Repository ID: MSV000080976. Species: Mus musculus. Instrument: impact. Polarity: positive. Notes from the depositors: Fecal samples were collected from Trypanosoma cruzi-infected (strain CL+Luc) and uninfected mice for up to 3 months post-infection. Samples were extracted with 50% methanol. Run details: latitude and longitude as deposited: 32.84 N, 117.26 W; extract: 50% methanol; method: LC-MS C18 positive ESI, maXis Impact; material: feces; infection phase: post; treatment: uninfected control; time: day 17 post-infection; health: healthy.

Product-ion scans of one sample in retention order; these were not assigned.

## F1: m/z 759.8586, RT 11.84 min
| m/z | rel. int. |
|---|---|
| 117.096 | 4 |
| 380.249 | 3 |
| 389.256 | 4 |
| 402.263 | 5 |
| 409.270 | 4 |
| 431.283 | 4 |
| 438.289 | 6 |
| 447.293 | 3 |
| 460.306 | 6 |
| 467.311 | 4 |
| 489.323 | 5 |
| 496.333 | 4 |
| 518.344 | 4 |
| 525.353 | 3 |
| 547.364 | 4 |
| 607.405 | 3 |
| 679.461 | 3 |
| 737.505 | 3 |
| 740.174 | 6 |
| 740.511 | 9 |
| 740.846 | 4 |
| 759.858 | 100 |

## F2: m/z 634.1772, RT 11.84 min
| m/z | rel. int. |
|---|---|
| 90.982 | 2 |
| 117.095 | 3 |
| 158.970 | 6 |
| 226.954 | 15 |
| 342.229 | 2 |
| 366.234 | 2 |
| 380.244 | 2 |
| 431.283 | 4 |
| 446.285 | 2 |
| 453.297 | 4 |
| 467.311 | 2 |
| 482.329 | 3 |
| 490.317 | 3 |
| 496.339 | 3 |
| 504.333 | 3 |
| 519.330 | 2 |
| 525.351 | 3 |
| 533.350 | 3 |
| 548.360 | 3 |
| 631.411 | 6 |
| 632.408 | 3 |
| 634.179 | 100 |

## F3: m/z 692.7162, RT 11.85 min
| m/z | rel. int. |
|---|---|
| 117.096 | 6 |
| 133.091 | 7 |
| 177.117 | 7 |
| 226.954 | 6 |
| 388.244 | 4 |
| 431.284 | 4 |
| 432.271 | 4 |
| 439.284 | 4 |
| 468.301 | 5 |
| 490.316 | 5 |
| 505.327 | 4 |
| 512.323 | 5 |
| 534.341 | 5 |
| 548.357 | 5 |
| 570.373 | 5 |
| 657.436 | 4 |
| 678.457 | 4 |
| 689.212 | 6 |
| 689.466 | 7 |
| 689.716 | 6 |
| 690.453 | 5 |
| 692.716 | 100 |

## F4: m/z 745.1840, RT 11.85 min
| m/z | rel. int. |
|---|---|
| 117.096 | 5 |
| 186.128 | 5 |
| 380.250 | 7 |
| 389.252 | 6 |
| 409.268 | 9 |
| 438.290 | 9 |
| 447.295 | 6 |
| 467.311 | 9 |
| 496.334 | 10 |
| 505.335 | 6 |
| 525.354 | 6 |
| 554.377 | 4 |
| 621.418 | 5 |
| 679.459 | 8 |
| 725.500 | 68 |
| 725.835 | 71 |
| 726.169 | 41 |
| 726.504 | 20 |
| 726.839 | 9 |
| 737.505 | 8 |
| 741.514 | 8 |
| 745.182 | 100 |

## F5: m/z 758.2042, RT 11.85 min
| m/z | rel. int. |
|---|---|
| 117.095 | 100 |
| 233.178 | 79 |
| 402.263 | 83 |
| 409.272 | 81 |
| 431.284 | 75 |
| 447.296 | 77 |
| 460.306 | 75 |
| 467.310 | 64 |
| 489.326 | 85 |
| 496.334 | 71 |
| 505.334 | 81 |
| 518.347 | 91 |
| 525.350 | 76 |
| 547.369 | 66 |
| 621.415 | 64 |
| 665.443 | 69 |
| 679.460 | 74 |
| 737.500 | 86 |
| 740.175 | 72 |
| 740.513 | 69 |
| 754.851 | 70 |
| 755.182 | 95 |

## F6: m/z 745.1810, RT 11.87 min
| m/z | rel. int. |
|---|---|
| 175.138 | 5 |
| 380.247 | 6 |
| 389.253 | 5 |
| 409.271 | 10 |
| 438.290 | 10 |
| 447.294 | 8 |
| 467.312 | 11 |
| 496.333 | 9 |
| 496.833 | 5 |
| 505.338 | 7 |
| 525.354 | 5 |
| 554.376 | 5 |
| 563.379 | 5 |
| 621.422 | 6 |
| 679.462 | 5 |
| 725.501 | 38 |
| 725.834 | 49 |
| 726.166 | 30 |
| 726.504 | 14 |
| 737.503 | 7 |
| 741.512 | 5 |
| 745.180 | 100 |

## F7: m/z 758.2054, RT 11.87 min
| m/z | rel. int. |
|---|---|
| 117.096 | 92 |
| 175.136 | 58 |
| 380.250 | 58 |
| 402.260 | 58 |
| 409.271 | 77 |
| 431.282 | 87 |
| 438.291 | 100 |
| 447.297 | 91 |
| 460.305 | 96 |
| 467.311 | 67 |
| 489.324 | 77 |
| 489.828 | 62 |
| 496.328 | 72 |
| 505.336 | 73 |
| 518.343 | 69 |
| 525.354 | 54 |
| 547.368 | 64 |
| 621.420 | 58 |
| 679.461 | 60 |
| 737.499 | 71 |
| 754.846 | 60 |
| 755.188 | 57 |

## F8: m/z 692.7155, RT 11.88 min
| m/z | rel. int. |
|---|---|
| 117.097 | 4 |
| 133.091 | 5 |
| 175.136 | 4 |
| 226.954 | 3 |
| 381.240 | 3 |
| 403.251 | 3 |
| 446.281 | 3 |
| 482.316 | 4 |
| 490.316 | 3 |
| 497.320 | 3 |
| 504.329 | 3 |
| 505.327 | 4 |
| 533.348 | 3 |
| 555.359 | 4 |
| 563.369 | 3 |
| 569.381 | 3 |
| 653.411 | 3 |
| 679.452 | 3 |
| 681.456 | 3 |
| 689.215 | 4 |
| 689.455 | 8 |
| 692.715 | 100 |

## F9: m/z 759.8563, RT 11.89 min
| m/z | rel. int. |
|---|---|
| 117.095 | 5 |
| 175.137 | 3 |
| 389.252 | 3 |
| 402.261 | 3 |
| 409.271 | 3 |
| 431.281 | 4 |
| 433.279 | 4 |
| 438.292 | 5 |
| 447.293 | 3 |
| 460.305 | 4 |
| 467.310 | 5 |
| 467.814 | 3 |
| 489.322 | 6 |
| 489.825 | 3 |
| 496.334 | 3 |
| 505.333 | 3 |
| 518.345 | 4 |
| 525.354 | 5 |
| 547.364 | 3 |
| 554.375 | 3 |
| 737.502 | 4 |
| 759.857 | 100 |

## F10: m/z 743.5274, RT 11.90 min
| m/z | rel. int. |
|---|---|
| 117.096 | 16 |
| 380.249 | 19 |
| 389.251 | 16 |
| 409.271 | 24 |
| 438.290 | 22 |
| 447.297 | 20 |
| 467.309 | 28 |
| 496.332 | 23 |
| 505.336 | 15 |
| 525.355 | 15 |
| 554.372 | 16 |
| 621.420 | 14 |
| 679.460 | 19 |
| 725.500 | 54 |
| 725.835 | 56 |
| 726.168 | 32 |
| 737.500 | 20 |
| 740.174 | 58 |
| 740.245 | 14 |
| 740.509 | 100 |
| 740.843 | 58 |
| 741.179 | 28 |

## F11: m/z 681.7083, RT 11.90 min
| m/z | rel. int. |
|---|---|
| 133.090 | 3 |
| 177.119 | 3 |
| 417.268 | 5 |
| 424.273 | 4 |
| 439.282 | 3 |
| 453.300 | 4 |
| 475.305 | 4 |
| 482.311 | 4 |
| 496.336 | 3 |
| 504.330 | 4 |
| 511.343 | 4 |
| 533.358 | 3 |
| 540.357 | 3 |
| 541.348 | 3 |
| 548.360 | 3 |
| 562.370 | 4 |
| 613.414 | 4 |
| 678.201 | 7 |
| 678.454 | 13 |
| 678.706 | 7 |
| 679.448 | 4 |
| 681.707 | 100 |

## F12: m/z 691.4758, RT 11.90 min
| m/z | rel. int. |
|---|---|
| 117.096 | 68 |
| 175.138 | 38 |
| 226.953 | 71 |
| 410.257 | 53 |
| 446.288 | 38 |
| 460.310 | 46 |
| 482.315 | 64 |
| 489.322 | 45 |
| 497.323 | 37 |
| 504.330 | 74 |
| 519.342 | 37 |
| 533.342 | 51 |
| 541.351 | 36 |
| 562.366 | 39 |
| 576.391 | 37 |
| 584.380 | 34 |
| 592.389 | 37 |
| 670.953 | 65 |
| 671.208 | 40 |
| 689.211 | 69 |
| 689.451 | 100 |
| 691.476 | 97 |

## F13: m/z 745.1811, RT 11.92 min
| m/z | rel. int. |
|---|---|
| 117.096 | 5 |
| 380.247 | 5 |
| 389.252 | 5 |
| 409.269 | 8 |
| 438.290 | 8 |
| 438.790 | 5 |
| 447.294 | 6 |
| 467.309 | 9 |
| 467.813 | 5 |
| 496.332 | 8 |
| 496.833 | 4 |
| 505.336 | 5 |
| 525.353 | 6 |
| 554.373 | 4 |
| 621.420 | 5 |
| 679.461 | 6 |
| 725.499 | 12 |
| 725.836 | 12 |
| 726.169 | 8 |
| 726.503 | 5 |
| 737.503 | 6 |
| 745.180 | 100 |

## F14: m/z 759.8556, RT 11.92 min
| m/z | rel. int. |
|---|---|
| 117.096 | 4 |
| 373.242 | 3 |
| 389.253 | 3 |
| 402.262 | 4 |
| 409.271 | 3 |
| 431.285 | 5 |
| 433.276 | 3 |
| 438.290 | 4 |
| 447.295 | 3 |
| 460.306 | 4 |
| 467.312 | 5 |
| 489.323 | 5 |
| 496.330 | 4 |
| 496.834 | 3 |
| 518.345 | 3 |
| 525.353 | 3 |
| 547.367 | 3 |
| 554.371 | 3 |
| 679.460 | 3 |
| 723.484 | 3 |
| 737.502 | 3 |
| 759.855 | 100 |

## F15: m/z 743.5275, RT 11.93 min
| m/z | rel. int. |
|---|---|
| 175.137 | 36 |
| 380.249 | 31 |
| 389.252 | 34 |
| 409.270 | 47 |
| 438.290 | 48 |
| 447.295 | 54 |
| 467.313 | 52 |
| 496.334 | 48 |
| 505.336 | 41 |
| 525.351 | 41 |
| 525.853 | 28 |
| 563.379 | 42 |
| 621.418 | 38 |
| 679.462 | 44 |
| 725.499 | 67 |
| 725.834 | 57 |
| 726.172 | 29 |
| 737.504 | 49 |
| 740.178 | 49 |
| 740.507 | 100 |
| 740.844 | 62 |
| 741.179 | 35 |

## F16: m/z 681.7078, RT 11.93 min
| m/z | rel. int. |
|---|---|
| 99.086 | 3 |
| 133.091 | 3 |
| 388.245 | 4 |
| 417.267 | 4 |
| 446.289 | 5 |
| 453.297 | 4 |
| 460.303 | 3 |
| 475.306 | 4 |
| 482.319 | 3 |
| 504.326 | 3 |
| 511.339 | 4 |
| 526.343 | 3 |
| 540.352 | 4 |
| 555.365 | 4 |
| 577.375 | 3 |
| 584.389 | 4 |
| 598.400 | 4 |
| 678.211 | 4 |
| 678.415 | 4 |
| 678.456 | 5 |
| 679.458 | 4 |
| 681.709 | 100 |

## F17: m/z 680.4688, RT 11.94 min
| m/z | rel. int. |
|---|---|
| 89.067 | 32 |
| 99.087 | 35 |
| 117.095 | 40 |
| 133.091 | 56 |
| 409.270 | 28 |
| 432.274 | 30 |
| 438.289 | 31 |
| 467.311 | 29 |
| 468.302 | 38 |
| 482.319 | 44 |
| 483.310 | 30 |
| 504.329 | 46 |
| 526.347 | 28 |
| 577.372 | 34 |
| 677.409 | 100 |
| 677.459 | 37 |
| 677.950 | 65 |
| 678.201 | 41 |
| 678.433 | 75 |
| 678.704 | 29 |
| 678.951 | 30 |
| 680.469 | 50 |

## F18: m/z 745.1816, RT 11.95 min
| m/z | rel. int. |
|---|---|
| 117.096 | 4 |
| 380.249 | 5 |
| 389.252 | 5 |
| 409.269 | 8 |
| 438.290 | 8 |
| 438.791 | 4 |
| 447.295 | 6 |
| 467.311 | 8 |
| 467.813 | 4 |
| 496.332 | 7 |
| 496.834 | 5 |
| 505.335 | 5 |
| 525.353 | 5 |
| 554.374 | 4 |
| 563.378 | 4 |
| 621.418 | 5 |
| 679.461 | 5 |
| 725.500 | 6 |
| 725.834 | 6 |
| 726.167 | 4 |
| 737.503 | 7 |
| 745.182 | 100 |

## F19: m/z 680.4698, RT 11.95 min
| m/z | rel. int. |
|---|---|
| 99.087 | 25 |
| 117.097 | 26 |
| 417.268 | 27 |
| 454.294 | 24 |
| 461.292 | 26 |
| 467.312 | 26 |
| 504.323 | 24 |
| 511.340 | 27 |
| 512.335 | 24 |
| 519.336 | 28 |
| 525.348 | 28 |
| 533.353 | 30 |
| 563.375 | 26 |
| 599.387 | 28 |
| 628.414 | 28 |
| 677.405 | 100 |
| 677.452 | 55 |
| 677.946 | 30 |
| 678.205 | 60 |
| 678.412 | 54 |
| 678.452 | 58 |
| 680.468 | 52 |

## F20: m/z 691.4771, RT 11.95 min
| m/z | rel. int. |
|---|---|
| 115.081 | 48 |
| 117.095 | 46 |
| 133.091 | 59 |
| 175.138 | 58 |
| 216.923 | 55 |
| 226.955 | 81 |
| 417.262 | 52 |
| 431.275 | 38 |
| 460.300 | 51 |
| 482.314 | 56 |
| 511.338 | 40 |
| 525.356 | 37 |
| 527.349 | 41 |
| 563.371 | 34 |
| 621.408 | 50 |
| 669.397 | 36 |
| 670.697 | 42 |
| 670.951 | 97 |
| 671.205 | 56 |
| 689.217 | 43 |
| 689.450 | 76 |
| 691.469 | 100 |

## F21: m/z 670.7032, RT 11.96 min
| m/z | rel. int. |
|---|---|
| 115.082 | 3 |
| 388.244 | 4 |
| 410.255 | 3 |
| 446.289 | 4 |
| 453.294 | 4 |
| 463.290 | 3 |
| 468.298 | 3 |
| 475.310 | 4 |
| 482.320 | 3 |
| 504.327 | 5 |
| 511.339 | 3 |
| 533.350 | 6 |
| 562.371 | 3 |
| 569.376 | 3 |
| 577.383 | 4 |
| 637.410 | 3 |
| 649.428 | 3 |
| 656.436 | 4 |
| 667.199 | 8 |
| 667.453 | 6 |
| 667.697 | 4 |
| 670.701 | 100 |

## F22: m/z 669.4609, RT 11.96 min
| m/z | rel. int. |
|---|---|
| 87.049 | 17 |
| 157.127 | 18 |
| 158.968 | 23 |
| 175.137 | 15 |
| 226.953 | 50 |
| 439.284 | 20 |
| 496.326 | 18 |
| 497.320 | 26 |
| 504.330 | 19 |
| 511.337 | 25 |
| 533.352 | 16 |
| 562.379 | 15 |
| 665.956 | 29 |
| 666.209 | 100 |
| 666.458 | 79 |
| 666.706 | 56 |
| 666.947 | 69 |
| 667.197 | 48 |
| 667.447 | 68 |
| 667.702 | 24 |
| 667.788 | 22 |
| 667.955 | 20 |

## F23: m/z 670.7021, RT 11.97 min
| m/z | rel. int. |
|---|---|
| 87.049 | 4 |
| 117.096 | 4 |
| 133.089 | 4 |
| 391.228 | 3 |
| 410.261 | 3 |
| 424.273 | 3 |
| 439.281 | 3 |
| 461.295 | 3 |
| 468.301 | 5 |
| 475.305 | 5 |
| 490.312 | 3 |
| 511.331 | 3 |
| 526.344 | 3 |
| 540.358 | 4 |
| 562.373 | 4 |
| 569.380 | 4 |
| 577.373 | 4 |
| 656.191 | 3 |
| 667.196 | 8 |
| 667.449 | 6 |
| 667.694 | 3 |
| 670.702 | 100 |

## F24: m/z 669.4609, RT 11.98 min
| m/z | rel. int. |
|---|---|
| 117.096 | 16 |
| 133.089 | 13 |
| 175.137 | 15 |
| 226.955 | 42 |
| 389.245 | 13 |
| 417.266 | 17 |
| 419.263 | 14 |
| 439.280 | 15 |
| 447.289 | 14 |
| 453.297 | 14 |
| 511.336 | 14 |
| 533.344 | 15 |
| 562.368 | 17 |
| 584.396 | 22 |
| 665.960 | 47 |
| 666.209 | 100 |
| 666.454 | 89 |
| 666.707 | 40 |
| 666.944 | 43 |
| 667.199 | 47 |
| 667.449 | 36 |
| 667.793 | 17 |

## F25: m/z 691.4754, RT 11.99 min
| m/z | rel. int. |
|---|---|
| 87.049 | 36 |
| 117.095 | 36 |
| 133.089 | 37 |
| 158.967 | 35 |
| 175.136 | 63 |
| 226.955 | 67 |
| 409.271 | 40 |
| 424.269 | 33 |
| 438.291 | 58 |
| 489.320 | 30 |
| 518.345 | 36 |
| 525.353 | 40 |
| 547.369 | 48 |
| 554.374 | 51 |
| 583.399 | 33 |
| 621.413 | 32 |
| 670.699 | 33 |
| 670.950 | 100 |
| 671.201 | 52 |
| 679.461 | 39 |
| 689.456 | 43 |
| 691.468 | 84 |

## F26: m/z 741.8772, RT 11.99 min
| m/z | rel. int. |
|---|---|
| 117.096 | 52 |
| 175.136 | 49 |
| 351.227 | 37 |
| 380.248 | 51 |
| 389.253 | 55 |
| 409.270 | 76 |
| 409.769 | 34 |
| 438.290 | 86 |
| 438.791 | 42 |
| 447.294 | 69 |
| 467.311 | 100 |
| 467.812 | 41 |
| 496.331 | 73 |
| 496.833 | 41 |
| 505.335 | 56 |
| 525.353 | 66 |
| 554.372 | 46 |
| 563.376 | 50 |
| 583.395 | 38 |
| 621.419 | 54 |
| 679.461 | 61 |
| 737.504 | 71 |

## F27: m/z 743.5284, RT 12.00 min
| m/z | rel. int. |
|---|---|
| 117.095 | 53 |
| 175.137 | 51 |
| 380.248 | 59 |
| 389.253 | 54 |
| 409.269 | 82 |
| 409.771 | 34 |
| 438.290 | 88 |
| 438.790 | 40 |
| 447.294 | 84 |
| 467.311 | 100 |
| 467.812 | 47 |
| 496.331 | 87 |
| 496.833 | 38 |
| 505.334 | 69 |
| 525.352 | 83 |
| 554.372 | 56 |
| 563.378 | 65 |
| 583.393 | 37 |
| 621.418 | 62 |
| 679.460 | 78 |
| 737.500 | 84 |
| 740.500 | 49 |

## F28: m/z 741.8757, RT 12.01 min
| m/z | rel. int. |
|---|---|
| 117.096 | 56 |
| 175.137 | 36 |
| 380.248 | 56 |
| 389.254 | 54 |
| 409.268 | 77 |
| 438.289 | 98 |
| 438.790 | 42 |
| 447.292 | 70 |
| 467.310 | 100 |
| 467.811 | 47 |
| 496.332 | 86 |
| 496.833 | 48 |
| 505.335 | 50 |
| 525.352 | 70 |
| 525.855 | 40 |
| 554.374 | 58 |
| 563.376 | 51 |
| 621.420 | 56 |
| 679.460 | 64 |
| 737.499 | 67 |
| 738.504 | 38 |
| 740.244 | 35 |

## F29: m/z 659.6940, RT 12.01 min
| m/z | rel. int. |
|---|---|
| 216.924 | 4 |
| 226.955 | 7 |
| 366.229 | 3 |
| 381.237 | 3 |
| 409.269 | 4 |
| 410.263 | 3 |
| 417.267 | 5 |
| 438.284 | 4 |
| 446.287 | 3 |
| 468.302 | 5 |
| 475.303 | 3 |
| 504.331 | 3 |
| 526.338 | 3 |
| 555.364 | 3 |
| 598.407 | 3 |
| 613.400 | 3 |
| 645.182 | 4 |
| 656.193 | 15 |
| 656.439 | 13 |
| 656.690 | 11 |
| 656.949 | 4 |
| 659.694 | 100 |

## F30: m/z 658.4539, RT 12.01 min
| m/z | rel. int. |
|---|---|
| 117.096 | 24 |
| 133.088 | 13 |
| 175.136 | 14 |
| 216.929 | 16 |
| 226.956 | 19 |
| 388.246 | 15 |
| 403.247 | 15 |
| 409.272 | 13 |
| 417.268 | 15 |
| 467.310 | 14 |
| 475.311 | 18 |
| 497.323 | 15 |
| 505.336 | 15 |
| 540.359 | 21 |
| 562.367 | 19 |
| 598.905 | 15 |
| 621.418 | 13 |
| 655.940 | 56 |
| 656.191 | 100 |
| 656.439 | 92 |
| 656.692 | 50 |
| 656.950 | 24 |
